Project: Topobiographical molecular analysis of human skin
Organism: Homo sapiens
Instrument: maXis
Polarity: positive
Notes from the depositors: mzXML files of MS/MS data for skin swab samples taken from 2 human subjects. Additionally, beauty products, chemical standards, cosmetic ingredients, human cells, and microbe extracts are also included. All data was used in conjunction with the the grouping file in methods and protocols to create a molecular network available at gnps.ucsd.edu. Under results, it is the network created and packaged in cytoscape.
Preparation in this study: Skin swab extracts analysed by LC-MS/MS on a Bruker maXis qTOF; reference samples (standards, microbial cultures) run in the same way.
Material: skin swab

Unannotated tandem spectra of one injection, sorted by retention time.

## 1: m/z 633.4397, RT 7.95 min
107.050 3
118.094 4
133.084 4
151.109 3
155.101 4
175.139 3
186.122 3
207.109 3
221.138 4
233.173 8
253.135 3
283.258 3
289.223 3
311.297 4
348.267 3
356.271 3
363.266 3
364.791 3
393.917 3
395.284 3
411.217 3
445.335 3
461.041 3
480.229 4
539.342 4
554.470 4
569.425 3
572.066 4
603.226 3
615.469 3
630.771 4
631.101 3
631.401 3
631.473 31
631.740 3
633.431 100

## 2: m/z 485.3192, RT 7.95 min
97.103 4
107.069 4
107.087 4
114.131 4
133.050 3
133.084 14
141.114 7
147.112 3
169.012 3
187.091 4
187.124 3
191.176 4
193.119 4
195.123 44
196.127 5
210.113 3
211.130 3
219.124 4
223.008 3
231.190 4
239.147 4
267.260 6
300.352 3
311.292 13
335.251 4
339.291 5
399.346 4
405.355 100
406.361 27
407.357 8
449.802 4
451.350 4
476.329 4
482.368 9
483.369 4
485.321 5

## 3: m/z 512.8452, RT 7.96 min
111.042 10
177.091 16
203.114 11
217.013 10
233.144 10
239.150 11
243.173 10
311.293 100
312.300 23
381.271 11
420.277 9
421.346 9
428.338 31
429.347 16
493.336 9
501.847 14
502.347 12
502.846 13
504.328 37
504.825 22
505.018 11
505.832 12
508.675 9
509.040 10
509.302 9
510.016 12
510.365 31
511.340 15
512.841 77

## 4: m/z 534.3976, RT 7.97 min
102.068 2
133.087 6
157.120 2
177.112 2
206.138 3
219.112 2
233.174 3
239.147 2
295.212 2
308.165 2
311.293 100
312.296 17
313.292 2
377.211 3
453.800 2
525.877 27
526.379 18
526.880 4
527.378 2
528.357 14
528.859 6
529.355 2
531.274 4
531.415 8
531.938 2
532.274 2
532.295 2
532.413 3
534.393 55

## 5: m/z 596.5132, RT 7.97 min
101.056 3
103.038 3
112.116 3
117.087 2
133.083 7
153.055 2
175.099 3
177.112 7
205.144 3
251.046 3
267.265 2
269.279 3
283.173 3
291.718 2
313.308 7
320.722 3
339.196 3
339.335 3
357.336 5
358.342 5
371.220 6
372.226 3
406.301 3
427.336 3
430.376 2
479.402 3
507.283 2
515.398 5
544.400 2
551.448 22
552.460 2
581.414 3
589.899 3
591.013 3
594.418 2
596.509 100

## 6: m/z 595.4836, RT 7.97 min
127.149 16
133.081 47
162.993 18
169.105 18
175.129 19
215.061 20
217.192 18
221.136 17
223.234 17
237.226 18
249.159 19
259.171 18
276.086 17
283.264 29
284.148 17
300.190 20
311.294 21
313.311 32
324.171 17
327.199 31
328.207 18
357.337 26
371.230 21
442.299 18
490.272 17
510.421 17
515.395 29
529.271 20
543.218 25
547.334 19
551.448 100
552.457 43
563.736 21
592.412 30
593.410 20
595.478 82

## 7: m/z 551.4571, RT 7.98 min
97.102 7
111.116 13
117.092 9
125.135 7
127.145 8
133.085 100
134.088 8
135.099 7
141.164 10
157.128 7
177.110 56
178.116 7
221.138 43
225.256 9
239.147 10
265.160 23
269.281 9
283.173 39
311.293 26
313.307 33
314.309 14
327.199 42
328.200 7
357.334 26
358.332 12
419.374 9
427.335 31
428.341 22
463.397 18
471.364 12
507.287 10
507.425 66
508.300 7
508.428 23
549.377 10
551.451 88

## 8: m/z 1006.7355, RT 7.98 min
131.068 2
133.086 2
136.120 1
177.109 1
221.144 1
269.724 1
298.738 1
309.272 2
311.293 100
312.296 24
312.680 1
313.302 3
422.387 1
423.384 1
427.338 7
428.340 1
498.383 1
502.327 1
503.346 2
507.297 3
508.293 1
530.279 2
595.206 1
754.052 2
814.359 1
875.569 1
919.598 3
920.602 1
922.634 2
989.691 4
990.713 2
991.690 1
1003.586 1
1003.701 2
1004.569 4
1006.725 94

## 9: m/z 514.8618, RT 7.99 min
125.053 2
133.084 4
135.107 2
177.090 4
177.112 9
181.098 2
193.772 3
241.139 2
249.043 3
274.176 3
311.223 3
311.293 100
312.297 18
320.181 3
347.155 2
350.177 2
371.226 4
373.228 3
377.193 3
397.243 3
498.389 3
503.864 20
504.365 8
504.869 4
505.372 4
506.344 24
506.844 20
507.342 7
512.016 4
512.378 23
512.879 18
514.855 38

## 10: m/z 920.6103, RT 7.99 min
175.988 5
229.922 4
232.919 5
250.909 9
299.926 5
311.294 6
312.300 6
319.931 5
321.929 11
339.939 6
341.935 7
342.916 8
368.978 4
413.939 7
431.942 6
433.937 14
451.950 5
453.950 20
454.932 10
529.273 5
530.275 6
543.964 5
545.960 6
565.962 24
566.944 6
657.973 6
675.982 5
677.974 29
678.985 5
789.990 41
791.002 9
915.646 5
916.646 7
917.649 8
918.653 5
920.599 100

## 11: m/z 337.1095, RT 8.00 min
141.164 86
209.183 91
227.178 100

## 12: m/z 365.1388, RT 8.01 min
121.027 2
145.103 2
149.022 3
233.232 3
243.097 5
334.329 3
339.163 3
351.220 2
365.135 100

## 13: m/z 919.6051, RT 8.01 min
229.918 10
236.959 14
247.932 23
248.914 11
248.991 12
311.293 74
312.297 29
319.931 16
321.929 27
339.940 11
340.919 10
341.939 20
411.945 10
431.950 12
433.941 19
452.935 9
453.946 40
454.933 12
523.946 13
529.282 16
543.960 11
545.958 25
563.962 9
565.966 60
566.960 14
635.977 9
655.976 11
657.968 17
677.975 68
678.968 25
789.987 100
790.995 15
807.986 13
831.542 13
901.650 11
919.593 84

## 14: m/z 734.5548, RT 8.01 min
115.074 12
115.111 18
117.090 60
159.136 7
173.152 100
174.156 23
175.133 30
203.167 9
217.175 8
231.194 90
232.196 27
233.175 24
234.181 13
249.206 6
275.217 6
289.235 27
291.217 24
307.247 9
311.296 8
347.279 11
349.259 9
386.808 6
407.294 13
465.335 12
466.346 10
523.385 13
581.420 9
639.466 11
648.472 8
697.518 8
731.526 84
732.534 54
734.547 20

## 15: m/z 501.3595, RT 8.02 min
123.118 3
124.989 4
133.087 5
150.964 5
171.115 4
173.154 5
178.092 4
193.116 4
195.121 12
201.108 3
205.023 3
207.135 3
209.111 4
214.152 4
226.172 3
227.085 4
231.196 4
261.147 4
271.230 5
285.245 4
299.295 3
309.199 4
311.293 3
312.293 4
405.354 42
406.359 12
407.363 8
475.319 4
483.371 4
483.411 4
484.368 4
486.357 4
487.401 4
499.266 5
499.372 5
501.354 100

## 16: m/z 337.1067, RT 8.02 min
176.145 6
212.062 6
335.188 6
335.217 7
337.104 100

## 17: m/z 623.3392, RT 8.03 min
93.035 9
97.104 9
106.065 9
117.087 10
118.079 10
135.044 23
139.107 9
146.115 10
151.145 8
159.082 10
161.098 15
189.158 9
255.237 9
257.243 7
283.268 6
284.265 9
286.293 9
288.109 10
292.949 10
306.241 9
311.300 9
319.221 8
328.257 10
336.146 9
371.233 9
397.219 9
413.335 6
456.043 11
495.825 9
571.172 8
582.455 10
621.642 9
623.330 100

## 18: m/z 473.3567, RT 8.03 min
107.089 10
109.103 9
115.110 31
117.091 32
118.092 9
131.085 12
173.150 25
174.159 20
175.132 22
176.142 9
177.113 16
196.078 9
201.161 11
203.155 10
206.197 10
233.175 41
234.178 15
262.195 16
291.214 15
309.242 11
311.294 39
312.292 26
313.269 11
349.261 18
368.284 9
369.305 9
407.292 14
408.323 9
427.355 10
442.382 11
453.728 9
455.357 9
462.314 17
465.337 12
470.364 11
471.365 100

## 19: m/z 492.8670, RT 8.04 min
115.111 34
117.090 33
173.153 63
174.154 11
175.134 13
214.154 26
231.194 30
233.174 30
241.197 12
243.177 30
269.717 19
270.223 9
272.195 18
289.234 11
301.218 24
359.256 9
405.317 9
429.281 11
481.870 90
482.373 81
482.870 21
484.348 100
484.850 69
485.355 23
485.854 9
490.383 41
490.887 31

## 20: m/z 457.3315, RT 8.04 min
111.118 4
125.100 5
133.094 5
135.115 5
137.098 5
138.136 6
141.119 6
159.115 5
215.172 4
217.150 5
231.172 4
311.288 12
315.216 5
316.205 5
341.279 4
361.342 4
397.332 4
398.334 4
407.360 9
421.350 6
426.269 4
432.432 4
455.186 3
455.316 5
457.326 100

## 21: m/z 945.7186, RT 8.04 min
115.110 23
117.091 13
118.092 6
159.134 8
173.116 5
173.153 100
174.158 16
175.132 6
231.195 60
232.197 16
233.175 11
249.202 5
251.182 8
289.236 31
290.243 10
291.218 7
307.240 5
311.291 7
347.281 14
348.280 11
349.253 5
367.268 5
397.327 5
405.325 9
425.315 4
441.347 5
453.353 6
471.363 33
472.370 14
551.319 5
573.302 80
574.307 26
575.302 8
879.587 6
941.606 5
945.707 15

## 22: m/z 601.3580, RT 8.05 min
103.048 7
107.963 8
117.068 7
134.870 7
135.044 30
135.110 7
136.045 18
146.072 8
151.074 7
161.058 14
161.095 100
162.099 26
175.130 5
189.109 8
200.057 7
217.177 7
219.165 7
228.267 7
233.223 8
257.066 8
269.118 6
276.264 7
278.210 7
282.084 8
284.258 7
295.168 36
296.171 5
411.372 6
477.810 7
546.471 7
550.391 8
582.512 6
598.003 8
598.427 6
599.413 9
599.452 22

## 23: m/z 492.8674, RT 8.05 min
115.111 37
117.090 13
173.153 60
174.155 14
175.132 10
185.132 6
214.153 19
231.195 21
233.172 13
243.174 27
261.203 5
269.719 16
270.220 6
272.195 22
272.699 13
289.236 6
298.738 10
299.241 7
301.216 14
301.718 8
327.758 5
330.237 6
347.277 5
481.871 68
482.372 44
482.873 21
483.372 6
484.347 87
484.851 40
485.350 15
490.384 26
490.883 15
492.861 100

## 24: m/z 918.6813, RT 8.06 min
175.986 6
229.923 9
236.956 9
247.931 11
250.911 17
259.934 6
299.922 20
311.293 100
312.297 27
319.933 13
321.928 33
341.933 7
350.972 6
431.946 13
433.944 16
451.950 6
453.948 14
454.933 9
545.955 14
563.967 7
564.939 7
565.960 47
566.953 9
573.289 9
585.962 7
589.282 6
655.973 7
657.967 11
675.979 7
677.974 63
678.970 10
789.989 76
790.997 10
914.645 6
915.643 7
918.673 82

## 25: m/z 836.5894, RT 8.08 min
103.052 17
107.083 18
115.076 18
133.083 33
134.107 18
155.100 17
157.120 17
164.109 18
173.153 22
174.156 34
227.124 18
227.201 17
233.180 18
241.202 22
270.220 19
288.312 21
311.296 78
312.294 94
313.301 46
314.302 33
355.289 18
420.309 18
506.345 25
511.144 18
513.367 18
551.304 86
552.306 33
573.304 26
671.509 18
757.056 18
757.527 17
815.616 32
819.499 20
832.629 100
833.632 82
834.618 49

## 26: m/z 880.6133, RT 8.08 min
107.085 7
117.085 6
175.128 7
205.194 6
210.115 9
221.141 7
227.198 13
255.221 8
311.295 9
312.297 5
313.298 7
397.322 5
521.789 6
573.316 5
574.307 6
595.333 7
610.460 8
779.563 4
792.547 6
795.530 6
833.600 19
834.601 9
858.613 8
869.090 6
876.580 8
876.654 21
877.086 5
877.600 5
877.661 11
878.596 12
878.952 4
880.604 100

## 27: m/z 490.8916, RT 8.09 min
115.111 25
117.090 16
173.153 57
174.156 7
175.131 8
185.133 7
214.154 22
231.194 22
233.174 9
243.175 14
269.719 14
270.221 7
272.197 16
272.697 5
289.235 7
298.738 10
299.239 6
301.217 12
327.760 5
330.238 6
481.870 100
482.372 54
482.873 12
483.375 5
484.349 74
484.850 40
485.352 14
490.887 18

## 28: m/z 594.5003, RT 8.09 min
95.085 8
123.062 8
124.989 7
133.086 13
135.057 9
141.115 7
143.001 7
174.101 7
178.121 8
261.204 10
267.219 8
303.236 8
311.293 7
313.259 7
327.196 15
339.326 12
349.693 10
364.434 10
433.926 7
443.353 7
463.409 7
471.365 39
473.348 7
494.412 17
510.443 12
511.450 10
514.367 7
515.389 100
516.390 24
517.366 7
517.399 14
577.468 25
578.466 10
579.468 10
592.431 7
592.923 7

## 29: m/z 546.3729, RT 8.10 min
91.054 7
123.043 5
125.000 7
133.087 14
141.067 7
144.077 7
151.093 5
177.113 7
182.113 5
207.098 6
207.215 5
221.135 6
236.205 6
237.214 6
239.146 15
277.210 5
283.180 11
298.164 6
299.297 8
309.227 5
325.256 6
333.189 6
339.321 8
377.202 5
403.221 6
449.381 100
450.385 28
451.382 11
452.391 5
466.410 37
467.415 12
468.419 5
471.374 6
533.440 44
543.418 18
544.419 8

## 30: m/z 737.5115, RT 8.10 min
115.076 13
115.110 55
117.090 81
137.105 18
159.137 14
173.115 9
173.153 89
174.156 16
175.133 100
176.135 17
177.147 12
231.160 12
231.195 14
233.173 72
236.183 9
261.716 10
269.720 9
289.197 10
289.240 20
290.724 9
291.216 37
308.266 9
310.238 9
311.291 27
319.744 9
342.698 9
347.271 14
349.258 22
407.302 11
408.297 10
425.311 10
465.347 16
515.385 16
599.423 13
657.472 11
725.539 14

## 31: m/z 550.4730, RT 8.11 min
97.098 6
113.135 7
117.090 10
129.054 5
133.086 12
139.152 5
177.110 21
221.138 9
225.121 7
233.178 6
238.106 6
239.199 7
240.143 5
283.173 8
284.188 8
313.295 6
325.317 7
339.329 8
367.325 6
383.347 8
406.301 5
449.389 6
450.389 12
467.407 15
468.417 7
471.364 54
472.367 16
476.333 5
510.492 7
527.988 8
533.440 100
534.443 42
535.449 8
537.457 5
538.492 6
550.466 51

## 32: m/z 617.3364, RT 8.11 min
101.060 5
142.163 4
142.938 8
151.035 4
174.158 3
195.062 6
213.995 4
220.037 3
228.195 3
231.190 4
233.173 6
237.070 5
237.101 4
239.087 11
257.012 4
265.094 4
265.165 4
283.257 4
311.282 4
328.202 4
351.223 4
373.270 4
405.290 7
497.378 14
498.386 8
513.375 8
534.353 4
537.372 5
538.462 17
539.461 6
540.436 4
555.360 4
614.434 5
614.736 4
615.422 7
617.329 100

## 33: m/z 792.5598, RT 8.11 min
95.087 4
143.086 3
262.192 4
290.720 4
292.207 4
311.293 11
312.294 7
313.302 7
366.281 3
404.252 4
493.340 4
495.337 4
495.436 4
507.283 9
507.398 4
509.285 3
515.389 4
574.374 3
615.441 4
673.466 5
674.473 4
691.500 5
703.494 4
731.215 4
757.540 5
771.048 4
771.518 3
771.567 5
772.598 4
782.837 4
786.996 5
788.590 25
789.598 14
790.612 7
791.045 4
792.552 100

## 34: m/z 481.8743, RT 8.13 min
115.110 80
117.090 24
159.138 21
173.153 100
174.156 23
175.133 14
185.134 10
193.144 10
214.153 27
231.194 60
233.174 37
241.202 9
243.175 18
250.204 10
269.717 41
270.221 11
272.198 24
272.702 12
289.235 21
291.221 12
298.739 19
299.239 14
327.757 11
347.280 13
349.257 11
356.770 11
445.309 9
463.364 10
473.863 13
479.342 11
481.869 56

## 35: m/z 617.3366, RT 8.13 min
101.060 2
142.937 6
144.935 2
151.031 3
175.130 2
177.048 2
195.059 4
213.986 2
214.149 2
221.073 5
239.086 2
243.121 2
265.099 2
283.109 2
284.114 2
311.181 2
317.241 3
337.247 2
361.265 3
362.273 2
421.243 2
485.060 2
494.433 2
497.377 7
498.384 5
513.371 6
537.367 3
537.434 6
538.366 2
538.467 11
539.470 4
540.467 4
575.094 2
599.441 2
615.291 2
617.329 100

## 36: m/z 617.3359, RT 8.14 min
101.056 2
117.086 2
141.164 2
142.935 2
177.108 3
185.133 2
212.984 2
217.145 2
221.072 3
221.151 2
227.205 2
237.069 4
239.084 4
244.169 2
265.099 3
265.165 2
298.260 2
299.243 2
309.164 2
371.246 2
405.294 3
425.327 2
458.777 2
493.414 3
497.375 9
498.381 4
513.377 4
533.365 3
537.367 4
537.431 7
538.467 16
539.471 3
572.418 4
597.461 2
615.417 3
617.329 100

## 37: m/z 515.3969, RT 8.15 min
105.036 42
106.036 40
117.086 38
123.040 48
125.095 42
131.085 42
133.982 38
145.079 38
149.052 50
177.089 100
178.090 40
190.918 44
193.127 56
199.136 38
211.099 76
217.955 54
236.034 38
263.130 46
286.176 40
286.239 38
287.199 42
291.138 44
297.220 38
312.290 50
319.683 50
321.182 38
325.313 38
328.379 38
348.693 44
377.206 42
397.275 42
422.354 42
477.310 40
512.835 40
513.351 62
513.597 48

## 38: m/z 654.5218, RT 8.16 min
109.107 2
133.085 3
135.117 1
166.122 2
173.152 3
177.109 3
178.113 2
199.122 2
201.068 2
204.127 1
214.149 2
229.143 1
233.066 3
269.714 2
286.192 2
287.182 2
309.199 1
311.293 100
312.296 34
313.299 7
337.100 2
338.101 2
355.316 2
392.282 2
445.390 2
515.389 4
531.415 2
575.391 6
608.447 3
625.698 1
637.486 24
638.488 11
639.497 4
643.951 2
651.458 1
652.446 2

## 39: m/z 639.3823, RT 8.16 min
109.094 2
117.091 3
141.117 3
168.063 2
173.120 2
173.142 2
231.191 3
234.180 2
241.187 2
284.208 2
290.233 2
298.744 2
299.254 2
301.217 2
309.283 2
310.725 2
311.292 14
312.300 7
347.277 2
397.326 2
427.288 3
504.317 2
507.407 2
515.394 10
516.392 6
537.426 3
554.465 3
555.475 3
556.482 7
557.316 3
559.417 100
560.420 33
561.430 6
594.431 3
637.474 3
637.504 4

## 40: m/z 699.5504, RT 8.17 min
124.081 3
126.067 3
133.085 5
153.165 3
224.033 3
231.099 3
244.166 3
273.206 2
311.293 100
312.298 21
313.298 3
355.310 3
361.079 3
369.909 3
378.214 3
482.362 3
568.843 5
577.418 4
603.444 24
604.441 7
605.444 3
605.499 2
617.317 4
619.403 4
636.376 3
652.420 3
656.509 3
681.511 15
682.509 9
683.521 3
694.992 4
695.497 7
697.007 4
697.503 3
698.002 4
699.541 39
